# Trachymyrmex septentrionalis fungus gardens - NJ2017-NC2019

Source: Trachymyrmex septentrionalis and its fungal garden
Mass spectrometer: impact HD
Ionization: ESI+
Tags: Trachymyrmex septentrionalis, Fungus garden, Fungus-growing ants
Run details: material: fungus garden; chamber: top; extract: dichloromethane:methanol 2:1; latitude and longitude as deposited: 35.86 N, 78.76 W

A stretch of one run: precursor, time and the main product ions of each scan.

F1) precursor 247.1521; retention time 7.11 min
+++ (>25%): 124.061	148.064. ++ (5-25%): 107.033	125.064	165.093. + (<5%): 189.095.

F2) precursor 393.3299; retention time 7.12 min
+++ (>25%): 127.014. ++ (5-25%): 81.037	95.058	107.054	109.001	109.073	110.003	115.014	123.089	128.016	135.094	147.093	149.115	159.095	163.125	169.068	173.110	183.082	197.096	225.134	239.149	253.165	267.184	391.183	393.327. + (<5%): 105.042	137.109	151.088.

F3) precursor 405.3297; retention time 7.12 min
+++ (>25%): 139.015. ++ (5-25%): 125.035	140.018. + (<5%): 81.037	95.056	105.041	111.091	127.015	135.093	139.052	147.097	149.109	304.292	349.303	402.400	403.196.

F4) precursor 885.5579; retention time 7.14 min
+++ (>25%): 575.264	885.558. ++ (5-25%): 515.241	547.268	576.268. + (<5%): 437.191	459.213	473.232	487.241	516.242	517.251	533.253	534.254	543.238	548.272	577.270	592.269	593.274	609.261	825.536	826.546	827.553	828.550	869.561	870.575	883.587	883.630	883.704.

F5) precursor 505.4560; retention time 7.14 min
+++ (>25%): 503.440	505.456. ++ (5-25%): 503.371. + (<5%): 91.024	95.056	109.073	147.094	197.024	335.214	430.371	471.337	502.372	502.426	502.471	503.318.

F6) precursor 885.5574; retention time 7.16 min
+++ (>25%): 575.264	885.557. ++ (5-25%): 515.241	576.268. + (<5%): 459.210	473.228	474.227	487.253	516.247	531.242	533.250	534.258	543.237	547.271	548.268	577.269	592.272	593.275	594.275	825.532	826.531	827.543	828.550	829.553	869.559	870.569	882.635	883.592.

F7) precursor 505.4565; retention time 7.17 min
+++ (>25%): 503.442	505.456. + (<5%): 95.057	249.135	430.366	502.368	502.425	503.303.

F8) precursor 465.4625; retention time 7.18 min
+++ (>25%): 203.015	226.164	254.159	436.410	437.412	446.392. ++ (5-25%): 83.053	95.056	97.072	109.074	111.088	121.073	123.057	123.091	135.093	137.108	167.051	236.147	265.235	292.287	310.298	418.396	421.343	429.371	438.417	447.401	463.303	463.407.

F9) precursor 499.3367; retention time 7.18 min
+++ (>25%): 233.026	497.389	499.336. ++ (5-25%): 81.041	83.055	106.023	107.059	109.073	111.090	123.057	123.094	125.071	234.029	235.038	251.041	283.250	480.465	496.504	497.197	497.277. + (<5%): 163.128	169.138.

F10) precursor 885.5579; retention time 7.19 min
+++ (>25%): 885.557. ++ (5-25%): 515.240	575.264	576.266	593.275. + (<5%): 184.055	459.217	473.231	487.248	516.242	517.247	533.250	547.266	548.278	577.267	592.270	594.273	722.633	825.536	826.541	827.555	828.554	869.548	870.564	882.500	882.610	883.544	883.595.

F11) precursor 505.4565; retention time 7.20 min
+++ (>25%): 503.441	505.455. ++ (5-25%): 502.429. + (<5%): 503.369.

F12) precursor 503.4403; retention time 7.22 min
+++ (>25%): 501.425	503.438.

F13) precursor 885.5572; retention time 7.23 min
+++ (>25%): 885.557. ++ (5-25%): 575.265. + (<5%): 184.053	411.350	459.213	473.234	474.228	487.243	515.238	516.240	517.256	533.249	547.271	548.272	576.270	577.270	592.266	593.274	594.276	607.256	722.623	825.530	826.540	827.544	828.556	869.572	870.559	883.618.

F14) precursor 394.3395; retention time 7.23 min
+++ (>25%): 394.340. ++ (5-25%): 134.072. + (<5%): 95.058	109.074	131.060	135.076	145.081	146.084	159.092	160.098	179.161	322.242	323.250	392.356.

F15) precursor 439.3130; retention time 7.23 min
+++ (>25%): 173.000. ++ (5-25%): 109.074	147.095	174.006	437.189	439.313. + (<5%): 95.056	111.051	111.089	121.075	123.053	123.090	133.079	137.109	161.112	173.109	181.064	185.116	191.014	193.062	212.222	237.091	253.091	420.448	436.374.

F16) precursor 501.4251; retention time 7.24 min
+++ (>25%): 501.425. + (<5%): 95.056	499.370.

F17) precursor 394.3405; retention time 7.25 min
+++ (>25%): 394.340. ++ (5-25%): 134.072. + (<5%): 95.055	133.063	135.075	322.242	323.250	324.262.

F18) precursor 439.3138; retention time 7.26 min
+++ (>25%): 173.000. ++ (5-25%): 145.081	174.004	436.359	437.184	439.313. + (<5%): 95.056	123.014	123.091	191.166	265.091	351.352	437.374.

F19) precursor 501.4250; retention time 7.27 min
+++ (>25%): 501.425.

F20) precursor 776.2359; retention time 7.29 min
+++ (>25%): 223.047	284.997	299.051	355.061	356.062	357.060	359.021	371.093. ++ (5-25%): 149.021	184.055	224.049	225.027	266.986	281.040	285.997	297.071	300.053	301.050	341.010	360.021	361.018	372.093	373.086	429.081	430.084	431.082	445.118	773.561.

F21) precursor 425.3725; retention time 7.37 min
+++ (>25%): 165.070	423.358. ++ (5-25%): 93.041	95.057	107.058	109.073	119.059	121.075	123.091	135.093	137.108	147.093	149.072	149.111	163.091	163.127	175.127	177.070	189.144	191.088	191.159	205.104	205.176	219.121	271.229	407.360	425.376. + (<5%): 161.112.

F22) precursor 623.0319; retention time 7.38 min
+++ (>25%): 477.986	540.004	558.015	623.032. ++ (5-25%): 289.932	331.944	351.952	393.964	413.971	415.966	455.984	475.988	541.006. + (<5%): 287.935	290.914	291.926	457.981	478.983	621.449.

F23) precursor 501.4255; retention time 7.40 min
+++ (>25%): 97.073	501.423. ++ (5-25%): 81.037	83.054	95.056	109.073	111.089	165.143	457.341	482.357	483.351	483.396	498.496	499.390. + (<5%): 233.031	243.120	499.280.

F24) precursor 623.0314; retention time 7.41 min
+++ (>25%): 477.985	540.003	558.015	623.031. ++ (5-25%): 289.933	331.943	351.951	393.964	413.971	415.966	455.983	457.978	475.990	541.008	621.449. + (<5%): 125.966	269.924	287.935	290.915	291.928	349.955	353.949	373.958	391.969	478.979.

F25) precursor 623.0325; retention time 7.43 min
+++ (>25%): 477.986	540.004	558.014	623.032. ++ (5-25%): 289.931	331.945	351.951	393.964	413.970	415.965	455.983	457.979	475.989	541.006	621.449. + (<5%): 269.924	353.947	373.957	395.960	559.016.

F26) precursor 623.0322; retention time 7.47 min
+++ (>25%): 477.984	540.005	558.016	623.032. ++ (5-25%): 289.930	331.944	351.951	393.963	413.972	415.968	455.982	457.978	475.990	541.004	621.450. + (<5%): 269.923	353.947	478.993	559.021.

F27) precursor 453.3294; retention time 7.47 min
+++ (>25%): 187.017. ++ (5-25%): 109.074	123.090	188.020	205.028	451.262	451.345	453.332. + (<5%): 83.053	147.093	219.084.

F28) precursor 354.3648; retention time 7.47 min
+++ (>25%): 354.364. ++ (5-25%): 88.045	102.063. + (<5%): 111.089	130.098	181.063.

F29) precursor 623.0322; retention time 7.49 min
+++ (>25%): 477.985	540.004	558.014	623.032. ++ (5-25%): 289.932	331.945	351.950	393.963	413.971	415.966	455.982	475.989	541.006. + (<5%): 269.922	457.980	478.984.

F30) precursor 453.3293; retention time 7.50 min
+++ (>25%): 187.018. ++ (5-25%): 95.056	188.020	205.027	394.406	451.218	451.388	453.325. + (<5%): 81.040	191.052	265.130.

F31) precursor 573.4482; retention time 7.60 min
+++ (>25%): 317.199	573.450. ++ (5-25%): 318.200	411.354	412.363	570.427	570.475	571.436	571.471. + (<5%): 107.059	109.073	123.089	124.063	142.136	443.341	507.472	570.526	571.282.

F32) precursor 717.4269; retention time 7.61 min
+++ (>25%): 497.276	498.281. ++ (5-25%): 441.211	499.284	715.555	717.429. + (<5%): 137.072	137.107	151.091	177.107	193.144	228.133	229.133	237.062	261.175	411.356	442.209	715.509.

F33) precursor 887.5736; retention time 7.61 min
+++ (>25%): 575.264	885.555	887.570. ++ (5-25%): 547.271	548.270	576.269	593.273	607.254	609.265	722.635	825.544	826.533	827.547. + (<5%): 355.068	473.226	515.243	516.250	517.252	549.274	577.273	591.252	608.255	723.624	828.546	869.584	870.558	884.639	885.711.

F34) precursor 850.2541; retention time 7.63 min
+++ (>25%): 299.051	355.062	356.062	359.019	371.094. ++ (5-25%): 167.035	223.048	225.027	281.037	284.999	297.072	300.049	301.052	341.007	357.059	360.022	361.018	372.093	373.090	429.082	430.085	445.116. + (<5%): 149.023	239.079	358.059	415.032	431.081	446.115.

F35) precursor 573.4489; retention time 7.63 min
+++ (>25%): 317.197	411.355	573.448. ++ (5-25%): 109.074	135.093	197.061	205.105	267.107	318.200	412.355	507.466	570.450	570.573	571.279	571.426	571.486.

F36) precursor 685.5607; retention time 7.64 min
+++ (>25%): 685.560. ++ (5-25%): 634.572	665.621. + (<5%): 95.055	112.051	121.074	123.092	135.092	221.139	249.096	253.092	255.118	261.209	262.239	277.207	280.251	281.254	298.258	299.269	411.362	433.304	664.626	682.514	682.561	682.607	683.488	683.568	683.645.

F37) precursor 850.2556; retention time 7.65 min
+++ (>25%): 299.050	355.061	356.062	359.021	371.092. ++ (5-25%): 149.021	167.034	223.047	224.047	225.026	281.038	284.996	285.996	297.070	300.053	301.048	341.009	357.060	360.019	361.018	372.096	373.076	429.083	430.085	431.079	445.114. + (<5%): 73.014	446.118.

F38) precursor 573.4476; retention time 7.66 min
+++ (>25%): 317.198	573.448. ++ (5-25%): 195.083	227.169	318.202	507.479	555.491	570.449	570.563	571.424	571.459	571.555.

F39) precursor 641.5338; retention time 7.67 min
+++ (>25%): 641.533. + (<5%): 221.096	283.255	313.263	411.357	497.279	545.428	638.501	639.402	639.469	639.575	639.677.

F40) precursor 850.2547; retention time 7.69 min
+++ (>25%): 299.053	355.061	356.064	359.018	371.093. ++ (5-25%): 223.048	225.027	284.998	297.068	300.048	301.050	341.017	342.009	357.062	360.018	361.018	372.093	373.088	415.030	429.081	430.078	445.124	847.609. + (<5%): 167.036	266.992	281.036	431.078	432.082.

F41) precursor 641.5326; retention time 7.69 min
+++ (>25%): 641.532. + (<5%): 149.109	165.071	179.088	411.352	412.363	497.280	638.346	639.307	639.412	639.477.

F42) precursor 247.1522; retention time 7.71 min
+++ (>25%): 124.061. ++ (5-25%): 107.032	148.064	165.091. + (<5%): 125.063	149.060	163.077	189.095.

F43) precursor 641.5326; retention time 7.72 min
+++ (>25%): 641.532. + (<5%): 137.034	181.108	237.089	283.249	311.288	377.193	411.357	469.362	624.557	638.492	639.269	639.340	639.415	639.464	639.502	639.548.

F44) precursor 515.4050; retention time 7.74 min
+++ (>25%): 483.378	515.404. ++ (5-25%): 256.251	283.250	484.381	512.500. + (<5%): 95.056	152.999	177.067	228.213	231.046	257.251	284.255	471.361	485.386	501.389	512.417	513.339	513.424	513.504.

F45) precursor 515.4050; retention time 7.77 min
+++ (>25%): 483.378	515.405. ++ (5-25%): 256.252	283.250	484.382. + (<5%): 123.016	123.092	152.996	228.220	257.253	284.255	311.285	471.368	473.369	485.382	494.376	501.384	512.408	512.503	513.256	513.328	513.416	513.509.

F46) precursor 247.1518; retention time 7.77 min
+++ (>25%): 124.061. ++ (5-25%): 107.033	125.064	148.063	165.094. + (<5%): 149.066	189.094.

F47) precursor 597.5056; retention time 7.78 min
+++ (>25%): 597.506. + (<5%): 109.075	135.093	181.027	189.148	221.159	283.248	309.315	311.281	312.317	319.209	340.346	429.312	534.245	594.273	594.511	594.582	595.284	595.391	595.489.

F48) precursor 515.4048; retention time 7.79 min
+++ (>25%): 483.378	515.404. ++ (5-25%): 484.379. + (<5%): 123.092	152.997	256.249	257.252	258.254	283.252	284.251	485.386	494.369	512.503	513.322	513.429	513.497.

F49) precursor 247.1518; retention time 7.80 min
+++ (>25%): 124.062	148.063. ++ (5-25%): 107.033	165.093. + (<5%): 125.065	189.093.

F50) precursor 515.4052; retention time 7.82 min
+++ (>25%): 483.377	515.404. ++ (5-25%): 256.249	484.380. + (<5%): 95.056	123.093	135.092	152.994	197.059	237.101	257.254	274.263	283.249	284.251	457.354	473.376	475.389	485.388	494.479	501.393	512.503	513.253	513.384	513.425	513.508.

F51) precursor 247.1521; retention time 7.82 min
+++ (>25%): 124.062. ++ (5-25%): 107.033	125.064	148.063	165.093.
